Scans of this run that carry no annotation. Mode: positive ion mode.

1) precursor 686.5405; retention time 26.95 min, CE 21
	73.0468:18
	80.9477:15
	88.9580:13
	89.0597:28
	141.9263:15
	221.0858:13
	239.0955:18
	273.0950:13
	329.1490:13
	341.0183:15
	343.0160:16
	343.1053:16
	355.0680:18
	356.0690:20
	359.0273:31
	360.0273:23
	361.0258:17
	382.9158:14
	417.8957:14
	429.0879:15
	431.0884:59
	482.4168:17
	483.0440:12
	528.9896:12
	533.4278:13
	686.5431:100

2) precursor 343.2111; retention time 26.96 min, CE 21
	91.0722:78
	91.1042:86
	240.2331:100
	267.3156:87

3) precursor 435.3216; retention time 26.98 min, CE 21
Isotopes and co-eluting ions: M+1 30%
	133.0860:65
	165.1300:55
	239.1494:100
	420.2571:63

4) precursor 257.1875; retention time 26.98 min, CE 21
	88.0757:13
	257.1881:100

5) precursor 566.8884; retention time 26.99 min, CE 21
	88.1123:32
	93.9098:25
	128.8979:20
	137.9654:24
	158.9639:45
	159.8204:24
	183.8563:22
	196.0009:24
	203.0852:100
	340.2228:21
	390.2905:20

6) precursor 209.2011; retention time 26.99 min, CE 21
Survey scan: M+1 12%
	51.9866:87
	115.1095:90
	150.0257:84
	209.2014:100

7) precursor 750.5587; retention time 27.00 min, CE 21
	88.1122:100
	106.9328:10
	110.9396:10
	203.0852:52
	289.7805:10
	324.2506:11
	411.3954:11
	495.8154:11
	682.5455:11
	730.1729:12
	750.5577:68

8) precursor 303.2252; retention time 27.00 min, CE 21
	102.1277:100
	123.1360:18
	228.0553:20
	252.7562:19

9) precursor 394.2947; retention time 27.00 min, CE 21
	89.0119:58
	137.1167:56
	151.0278:72
	194.9923:60
	195.1229:71
	196.9166:56
	209.1189:100
	351.2751:55
	360.2982:52

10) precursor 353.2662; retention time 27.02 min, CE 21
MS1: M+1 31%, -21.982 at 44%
	64.9773:3
	70.9640:2
	74.9882:2
	80.9478:8
	117.8755:3
	135.8945:3
	158.9637:3
	177.0038:2
	218.0661:3
	260.9935:2
	353.2662:100

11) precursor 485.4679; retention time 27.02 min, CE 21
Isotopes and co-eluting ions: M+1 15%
	102.1279:100
	103.1310:35
	355.6522:22
	365.3495:26
	385.6900:31

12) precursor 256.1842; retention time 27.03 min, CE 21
	256.0459:1
	256.1845:5
	256.2633:100

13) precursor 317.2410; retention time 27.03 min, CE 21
	102.1275:100
	110.9823:19
	285.8299:21
	299.1625:20

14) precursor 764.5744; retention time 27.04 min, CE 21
	81.0782:6
	96.1241:6
	102.1277:100
	124.9430:7
	158.9641:11
	431.3202:7
	476.0937:7
	492.8824:8
	495.8664:7
	566.6337:6
	717.5015:7
	764.5767:42

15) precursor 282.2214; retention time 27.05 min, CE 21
	59.9508:2
	95.0892:1
	172.0715:1
	202.8396:2
	282.2216:100

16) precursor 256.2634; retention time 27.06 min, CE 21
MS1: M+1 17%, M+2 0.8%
	256.0454:1
	256.1844:6
	256.2633:100

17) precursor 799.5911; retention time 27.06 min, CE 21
	218.1141:100
	228.1241:94
	247.0309:81
	425.6883:93

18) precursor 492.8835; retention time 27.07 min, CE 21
	85.1012:5
	102.1277:100
	103.1311:4

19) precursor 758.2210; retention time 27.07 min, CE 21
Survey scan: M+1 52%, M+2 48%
	93.0037:2
	96.9549:2
	149.0445:6
	159.9769:2
	167.0554:4
	176.1047:2
	184.0734:8
	221.0841:4
	225.0423:4
	239.0949:8
	281.0519:9
	299.0618:33
	341.0178:3
	344.9773:2
	355.0701:9
	359.0280:15
	415.0377:13
	429.0885:7
	503.1072:9
	503.7851:2
	581.7044:2
	712.7872:2
	758.2216:100

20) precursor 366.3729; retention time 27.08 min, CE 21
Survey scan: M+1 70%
	91.1041:2
	203.0851:13
	284.2946:8
	363.8603:2
	366.3730:100

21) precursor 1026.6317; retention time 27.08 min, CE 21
	107.0723:34
	141.8338:37
	157.1599:37
	445.0793:40
	563.2244:63
	564.2298:69
	619.2900:50
	620.2908:53
	676.3545:47
	732.4158:100
	733.2955:39
	760.0132:40
	768.3309:40
	788.4788:44
	826.8758:43

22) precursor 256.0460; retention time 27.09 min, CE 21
	88.0756:49
	194.0095:100
	256.0459:88

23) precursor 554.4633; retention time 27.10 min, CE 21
	69.9162:30
	89.0598:59
	102.1275:28
	133.0861:36
	145.1389:26
	217.9182:32
	226.7886:29
	252.1562:31
	282.1749:30
	394.3971:29
	554.4622:100

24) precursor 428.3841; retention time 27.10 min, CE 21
	56.9309:40
	82.0867:38
	93.9856:39
	211.2659:41
	214.2619:39
	215.1909:38
	269.1917:39
	274.3388:47
	341.0185:48
	356.4060:48
	359.0302:100
	428.3831:69

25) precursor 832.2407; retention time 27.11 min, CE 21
	147.8792:5
	165.0192:5
	167.0559:6
	239.0956:9
	281.0507:7
	299.0614:23
	322.0330:6
	326.1970:6
	355.0695:57
	376.7924:6
	408.1928:7
	415.0339:7
	420.9647:6
	429.0913:9
	446.1196:6
	458.4304:5
	495.8580:6
	503.1086:6
	832.2391:100

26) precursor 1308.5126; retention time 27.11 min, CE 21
	139.0671:75
	153.8632:66
	238.0522:72
	250.0939:68
	398.9045:100
	411.7072:88
	417.6720:70
	459.8063:65
	484.5425:82
	510.5257:91
	597.1768:77
	912.4988:71
	926.2731:79

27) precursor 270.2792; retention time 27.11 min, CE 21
	51.9822:3
	54.0553:3
	101.8908:4
	149.9279:3
	255.3008:3
	270.2791:100

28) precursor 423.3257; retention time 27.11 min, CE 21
	59.0478:4
	102.0397:4
	266.9266:4
	279.8339:4
	280.9208:4
	362.3604:4
	363.7946:4
	423.3260:100

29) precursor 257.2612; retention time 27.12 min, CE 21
	88.0756:100
	195.0132:85

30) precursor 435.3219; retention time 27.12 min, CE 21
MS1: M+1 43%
	50.0387:91
	92.9984:87
	100.1221:99
	191.1123:93
	261.9439:93
	270.0829:100
	384.8351:97

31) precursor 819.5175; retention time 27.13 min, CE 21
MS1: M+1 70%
	116.1539:73
	283.8015:78
	333.0008:74
	344.7625:69
	522.6421:71
	532.0590:86
	698.0401:88
	709.8950:82
	782.5627:100

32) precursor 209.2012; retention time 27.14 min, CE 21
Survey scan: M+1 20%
	149.0233:5
	209.2011:100

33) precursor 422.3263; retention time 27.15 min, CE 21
	60.0807:89
	149.0237:100
	177.8858:68
	413.9084:74

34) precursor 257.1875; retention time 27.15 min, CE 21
	195.0123:3
	257.1879:100

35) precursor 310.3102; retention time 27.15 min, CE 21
	105.0489:5
	125.1073:43
	137.8593:6
	207.1856:100
	228.2330:9
	231.0072:5
	231.0281:5
	238.7806:6
	269.0198:5
	271.1727:6
	285.1530:6
	310.3104:99

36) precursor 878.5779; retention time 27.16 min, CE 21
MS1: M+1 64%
	100.9049:14
	159.1764:16
	198.1803:18
	224.1832:14
	415.1743:36
	471.2376:36
	527.3007:64
	581.2406:21
	637.3020:21
	675.3582:22
	878.5771:100

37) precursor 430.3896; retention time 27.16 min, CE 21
	60.0808:11
	64.9774:6
	98.9841:6
	132.1438:6
	158.9639:100
	160.2007:6
	184.9548:6
	213.7671:5
	311.2944:8
	359.0912:6
	360.0320:7
	362.7881:7
	430.3883:20

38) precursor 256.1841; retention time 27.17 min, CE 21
	194.0093:7
	256.1842:100

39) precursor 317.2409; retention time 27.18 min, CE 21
	50.9038:25
	52.9463:21
	61.9267:24
	96.9285:22
	102.1278:100
	143.1411:21
	181.0471:26
	285.2983:64

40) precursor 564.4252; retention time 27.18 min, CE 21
	141.0110:100
	258.0536:88
	377.3993:92
	511.2535:94

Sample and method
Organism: Homo sapiens; human cytomegalovirus
MS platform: Thermo Orbitrap Exploris 240
Method: positive mode, reversed phase C18
Treatment: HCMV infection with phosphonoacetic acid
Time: 72 hours post infection
Material: cultured primary fibroblast cells
Strain: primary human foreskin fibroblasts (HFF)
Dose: 100 ug/mL
Study: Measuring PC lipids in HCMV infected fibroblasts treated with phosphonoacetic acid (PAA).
